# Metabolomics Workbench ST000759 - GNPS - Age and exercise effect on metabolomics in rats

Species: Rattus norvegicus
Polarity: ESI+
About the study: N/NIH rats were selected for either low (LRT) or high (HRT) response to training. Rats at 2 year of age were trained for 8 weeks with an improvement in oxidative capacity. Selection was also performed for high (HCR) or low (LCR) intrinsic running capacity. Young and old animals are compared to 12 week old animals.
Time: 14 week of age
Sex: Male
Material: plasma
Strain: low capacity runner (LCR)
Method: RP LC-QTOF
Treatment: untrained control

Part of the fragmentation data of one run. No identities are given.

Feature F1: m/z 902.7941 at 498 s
mass: 184.0719 719.5869 815.6943 843.5841
Rel. Int.: 17.5 2.1 100.0 2.5

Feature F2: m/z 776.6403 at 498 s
mass: 177.1115 184.0727 198.0887 591.3613 635.5908 635.6462 716.4503 774.1523 776.6459
Rel. Int.: 0.5 17.1 0.8 1.1 1.4 0.7 0.7 0.7 100.0

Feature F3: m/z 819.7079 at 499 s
mass: 184.0724 185.0760 186.0776 187.0802 429.2410 636.5051 761.5696 761.6031 801.6463 801.6775 815.7048 816.6932 817.0961 819.7016
Rel. Int.: 10.7 5.0 4.4 1.0 4.5 0.6 1.8 0.7 0.6 2.5 0.5 2.6 1.7 100.0

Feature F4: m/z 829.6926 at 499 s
mass: 184.0727 185.0748 638.6339 646.4915 762.6218 762.6456 770.4575 778.5998 811.6974 821.6982 821.7294 829.7006
Rel. Int.: 17.8 1.0 1.4 0.8 0.9 1.5 0.7 2.7 0.6 8.2 1.2 100.0

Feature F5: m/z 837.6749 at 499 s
mass: 654.6125 778.6037 835.0015 837.6749
Rel. Int.: 10.0 21.1 0.7 100.0

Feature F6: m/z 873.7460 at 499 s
mass: 184.0725 786.5953 815.6942 873.7363
Rel. Int.: 14.8 12.9 100.0 29.9

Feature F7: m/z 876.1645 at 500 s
mass: 184.0723 529.8399 529.8560 530.3588 556.3333 557.3398 576.5080 577.5286 578.4978 614.6082 616.4227 654.6102 655.6307 776.6185 778.6026 778.6370 779.6079 788.6218 794.5704 809.5961 816.6185 816.7056 817.5652 817.7054 835.1646 835.6470 835.6642 837.6752 838.6794 838.7324 845.6639 846.1646 855.6000 876.1666
Rel. Int.: 3.9 1.7 0.9 1.5 2.7 3.3 1.0 0.9 1.5 1.2 0.9 6.4 4.4 1.4 10.2 1.6 10.2 1.7 3.1 1.4 10.3 1.7 1.0 17.7 2.8 1.1 2.1 32.9 27.4 2.5 4.9 37.5 7.7 100.0

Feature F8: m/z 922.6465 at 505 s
mass: 654.6137 778.5989 837.6718 840.6894 922.6529
Rel. Int.: 4.6 12.6 68.2 2.3 100.0

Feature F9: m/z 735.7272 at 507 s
mass: 88.1133 184.0741 264.2676 282.2753 612.6010 630.6099 648.6229 735.7292
Rel. Int.: 28.4 0.9 2.8 0.7 1.2 21.4 8.0 100.0

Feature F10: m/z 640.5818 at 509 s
mass: 339.2877 341.3038 605.5454 623.5528 640.5836
Rel. Int.: 11.6 13.6 100.0 2.8 22.8

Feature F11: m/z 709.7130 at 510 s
mass: 59.0658 88.1130 552.3360 604.5878 632.6189 663.4498 664.4281 664.4663 674.5311 692.4807 709.7078
Rel. Int.: 7.3 24.4 4.0 19.7 1.4 5.9 5.9 11.8 4.5 7.5 100.0

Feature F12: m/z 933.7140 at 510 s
mass: 602.5228 614.4829 668.6306 792.6121 802.6709 832.7177 837.6797 846.6580 848.5523 848.6962 851.6955 852.6996 875.6729 898.7280 902.6794 916.7159 933.7056
Rel. Int.: 0.6 0.7 3.1 6.0 0.5 0.9 0.9 0.8 0.8 0.8 16.4 0.5 2.0 3.2 0.5 0.6 100.0
